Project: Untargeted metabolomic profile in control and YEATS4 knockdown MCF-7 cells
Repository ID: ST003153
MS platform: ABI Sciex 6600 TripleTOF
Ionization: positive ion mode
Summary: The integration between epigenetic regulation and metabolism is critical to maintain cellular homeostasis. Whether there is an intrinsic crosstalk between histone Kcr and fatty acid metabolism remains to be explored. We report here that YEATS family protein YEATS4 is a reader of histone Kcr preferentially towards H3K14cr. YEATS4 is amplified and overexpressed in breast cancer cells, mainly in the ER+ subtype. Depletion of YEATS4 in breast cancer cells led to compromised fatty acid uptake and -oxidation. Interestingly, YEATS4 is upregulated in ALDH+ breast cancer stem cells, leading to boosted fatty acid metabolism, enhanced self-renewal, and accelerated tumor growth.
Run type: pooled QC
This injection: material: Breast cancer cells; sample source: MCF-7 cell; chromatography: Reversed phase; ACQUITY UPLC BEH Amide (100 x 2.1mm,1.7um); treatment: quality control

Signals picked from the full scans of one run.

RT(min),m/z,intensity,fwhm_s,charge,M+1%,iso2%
7.55,803.141,3.1e3,4,-,-,-
7.55,625.036,2.1e3,5,-,-,-
7.56,264.056,7.9e3,7,-,-,-
7.56,338.087,6.4e3,5,-,-,-
7.56,947.214,4.3e3,3,1,32,-
7.56,307.044,4.1e3,3,-,-,-
7.56,729.072,3.0e3,3,-,-,-
7.56,327.020,1.9e3,33,-,-,-
7.56,786.124,5.0e3,5,1,41,-
7.56,71.075,2.8e3,12,-,-,-
7.56,802.090,2.7e3,5,-,-,-
7.56,555.131,1.7e3,3,-,-,-
7.57,183.523,1.5e4,22,-,-,-
7.57,339.121,3.9e3,11,-,-,-
7.57,601.358,2.5e3,20,1,58,-
7.57,969.196,2.3e3,4,-,-,-
7.57,136.937,2.2e3,3,-,-,-
7.58,429.055,8.7e3,21,-,-,-
7.58,587.243,4.1e3,4,-,-,-
7.58,518.148,1.9e3,7,-,-,-
7.58,795.224,1.9e3,8,-,-,-
7.58,505.167,1.7e3,4,-,-,-
7.59,180.093,2.3e3,3,-,-,-
7.59,177.964,2.2e3,15,-,-,-
7.59,1151.589,1.8e3,4,-,-,-
7.59,167.071,1.8e3,12,-,-,-
7.61,222.038,3.7e3,5,-,-,-
7.61,240.060,3.5e3,4,-,-,-
7.61,134.030,3.2e3,7,-,-,-
7.61,184.928,2.2e3,4,-,-,-
7.62,399.162,5.0e3,6,-,-,-
7.62,187.087,4.2e3,8,-,-,-
7.62,633.114,3.3e3,12,-,-,-
7.62,547.152,3.0e3,8,-,-,-
7.62,184.521,1.9e3,8,-,-,-
7.62,1032.170,1.9e3,2,-,-,-
7.63,349.089,3.2e3,9,-,-,-
7.63,266.072,2.7e3,12,-,-,-
7.63,518.156,1.9e3,11,-,-,-
7.64,531.157,1.3e4,15,-,-,-
7.64,611.126,8.4e3,14,-,-,-
7.64,588.100,2.8e3,11,-,-,-
7.64,158.956,2.8e3,18,-,-,-
7.64,565.164,2.7e3,9,-,-,-
7.64,794.205,2.1e3,3,-,-,-
7.64,634.130,2.0e3,7,-,-,-
7.64,307.093,1.8e3,4,-,-,-
7.65,389.139,1.1e4,14,1,19,-
7.65,395.088,3.0e3,4,-,-,-
7.65,532.168,2.7e3,9,-,-,-
7.65,912.494,2.7e3,4,-,-,-
7.65,610.825,1.8e3,3,-,-,-
7.65,507.092,1.8e3,6,-,-,-
7.66,550.226,1.1e4,10,1,23,-
7.66,222.036,5.6e3,15,-,-,-
7.66,450.035,3.9e3,14,-,-,-
7.66,536.188,2.4e3,26,1,44,-
7.66,452.304,2.1e3,4,-,-,-
7.66,244.050,2.0e3,34,-,-,-
7.66,310.103,1.7e3,14,-,-,-
7.67,80.975,6.9e3,9,-,-,-
7.67,282.051,6.8e3,11,-,-,-
7.67,217.115,4.2e3,4,-,-,-
7.67,767.226,3.8e3,4,-,-,-
7.67,333.072,2.1e3,4,-,-,-
7.67,301.163,1.7e3,9,-,-,-
7.68,166.068,1.5e4,24,-,-,-
7.68,451.164,2.1e3,14,-,-,-
7.68,386.721,1.6e3,5,-,-,-
7.69,207.066,4.4e3,11,-,-,-
7.69,748.330,2.3e3,3,-,-,-
7.69,532.158,2.2e3,16,-,-,-
7.69,462.081,1.6e3,5,-,-,-
7.69,1014.048,1.6e3,5,-,-,-
7.70,607.195,1.0e4,4,1,33,-
7.70,629.175,7.6e3,3,-,-,-
7.70,446.101,7.0e3,3,-,-,-
7.70,295.071,5.0e3,4,-,-,-
7.70,641.181,3.1e3,2,-,-,-
7.70,349.085,2.8e3,7,-,-,-
7.70,390.145,1.7e3,7,-,-,-
7.70,243.085,1.7e3,8,-,-,-
7.71,104.110,1.1e4,21,-,-,-
7.71,876.449,4.3e3,3,-,-,-
7.71,309.105,3.0e3,9,-,-,-
7.71,555.177,2.4e3,7,-,-,-
7.71,126.007,2.2e3,14,-,-,-
7.72,261.047,7.4e3,6,-,-,-
7.72,1075.052,7.2e3,2,-,-,-
7.72,1075.556,3.7e3,2,-,-,-
7.72,487.116,2.7e3,6,-,-,-
7.72,224.084,2.7e3,3,-,-,-
7.72,583.169,2.0e3,10,-,-,-
7.72,353.138,2.0e3,17,-,-,-
7.72,504.303,1.7e3,11,-,-,-
7.73,592.185,2.9e3,9,-,-,-
7.73,708.287,2.7e3,6,-,-,-
7.73,326.023,2.1e3,4,-,-,-
7.73,469.172,1.6e3,12,-,-,-
7.74,146.986,5.5e3,12,-,-,-
7.74,366.034,3.3e3,15,-,-,-
7.74,234.916,2.6e3,6,-,-,-
7.74,342.029,2.1e3,7,-,-,-
7.74,725.312,1.8e3,6,-,-,-
7.74,272.077,1.5e3,7,-,-,-
7.75,406.162,6.2e3,3,-,-,-
7.75,320.010,3.4e3,4,-,-,-
7.75,120.106,2.6e3,18,-,-,-
7.75,417.991,2.5e3,14,-,-,-
7.75,716.392,2.1e3,4,-,-,-
7.75,509.101,1.8e3,11,-,-,-
7.75,973.260,1.8e3,7,1,61,-
7.76,654.211,1.3e4,3,-,-,-
7.76,327.610,1.2e4,2,-,-,-
7.76,645.159,4.4e3,3,1,33,-
7.76,323.084,2.8e3,2,-,-,-
7.76,603.119,2.5e3,3,-,-,-
7.76,1184.670,2.1e3,3,-,-,-
7.77,282.054,7.1e3,5,-,-,-
7.77,158.954,2.2e3,4,-,-,-
7.77,610.205,1.8e3,11,-,-,-
7.78,878.359,4.6e3,6,3,109,-
7.78,340.040,3.4e3,11,-,-,-
7.78,266.076,1.6e3,8,-,-,-
7.79,1054.029,1.2e4,6,-,-,-
7.79,1053.829,9.1e3,6,1,23,-
7.79,372.562,6.4e3,4,-,-,-
7.79,878.189,4.6e3,4,2,109,-
7.79,373.059,3.5e3,4,-,-,-
7.79,422.047,3.2e3,7,-,-,-
7.79,766.092,3.1e3,4,-,-,-
7.79,582.189,3.0e3,2,-,-,-
7.79,927.190,2.8e3,3,-,-,-
7.79,848.754,2.7e3,2,-,-,-
7.79,640.191,2.5e3,3,-,-,-
7.79,371.332,2.3e3,5,-,-,-
7.80,1053.626,5.7e3,7,1,34,-
7.80,625.040,4.9e3,2,-,-,-
7.80,217.116,2.9e3,5,-,-,-
7.80,247.104,2.7e3,12,-,-,-
7.80,712.128,2.1e3,2,-,-,-
7.80,1149.210,2.0e3,2,-,-,-
7.81,485.136,6.8e3,5,-,-,-
7.81,667.103,6.2e3,2,-,-,-
7.81,269.580,4.6e3,3,-,-,-
7.81,1058.208,2.7e3,4,-,-,-
7.81,1076.275,2.7e3,3,-,-,-
7.81,622.059,2.5e3,6,-,-,-
7.81,674.098,2.3e3,3,-,-,-
7.81,938.008,2.3e3,4,-,-,-
7.81,604.048,1.6e3,4,-,-,-
7.82,130.054,1.6e4,3,-,-,-
7.82,669.107,8.7e3,4,-,-,-
7.82,355.089,8.5e3,4,-,-,-
7.82,298.580,8.5e3,5,-,-,-
7.82,275.577,8.4e3,2,-,-,-
7.82,399.158,8.3e3,14,-,-,-
7.82,671.102,5.8e3,4,1,34,23
7.82,1057.575,5.7e3,2,2,115,-
7.82,538.150,4.7e3,4,-,-,-
7.82,550.149,4.4e3,9,1,41,26
7.82,1054.429,4.2e3,6,-,-,-
7.82,242.575,3.2e3,3,-,-,-
7.82,409.098,2.7e3,4,-,-,-
7.82,1040.240,2.4e3,6,1,48,-
7.82,256.103,2.1e3,2,-,-,-
7.82,381.105,2.0e3,4,-,-,-
7.82,1017.218,1.7e3,4,-,-,-
7.83,669.102,8.6e3,3,-,-,-
7.83,651.139,6.9e3,6,-,-,-
7.83,1057.824,5.7e3,3,-,-,-
7.83,645.321,5.0e3,2,-,-,-
7.83,298.585,4.9e3,7,-,-,-
7.83,749.112,3.7e3,6,-,-,-
7.83,688.083,3.6e3,3,1,39,-
7.83,568.161,3.3e3,7,1,49,-
7.83,670.210,3.2e3,4,-,-,-
7.83,652.134,2.7e3,6,-,-,-
7.83,995.185,2.5e3,2,-,-,-
7.83,1000.862,2.2e3,2,-,-,-
7.83,819.243,2.2e3,8,-,-,-
7.84,1057.691,7.5e3,2,-,-,-
7.84,543.987,2.9e3,3,-,-,-
7.84,306.086,2.8e3,13,-,-,-
7.84,653.133,2.5e3,4,-,-,-
7.84,927.177,2.2e3,2,-,-,-
7.84,310.099,2.0e3,6,-,-,-
7.85,834.209,2.0e3,7,-,-,-
7.85,250.995,1.7e3,6,-,-,-
7.85,225.078,1.5e3,25,-,-,-
7.86,878.350,5.0e3,7,-,-,-
7.86,818.244,5.0e3,7,-,-,-
7.86,915.206,3.3e3,4,-,-,-
7.86,878.514,2.9e3,4,-,-,-
7.86,327.020,1.8e3,13,-,-,-
7.86,342.036,1.8e3,10,-,-,-
7.86,1094.763,1.7e3,5,-,-,-
7.87,849.804,4.9e3,2,-,-,-
7.87,956.153,4.6e3,2,-,-,-
7.87,1094.163,4.0e3,2,-,-,-
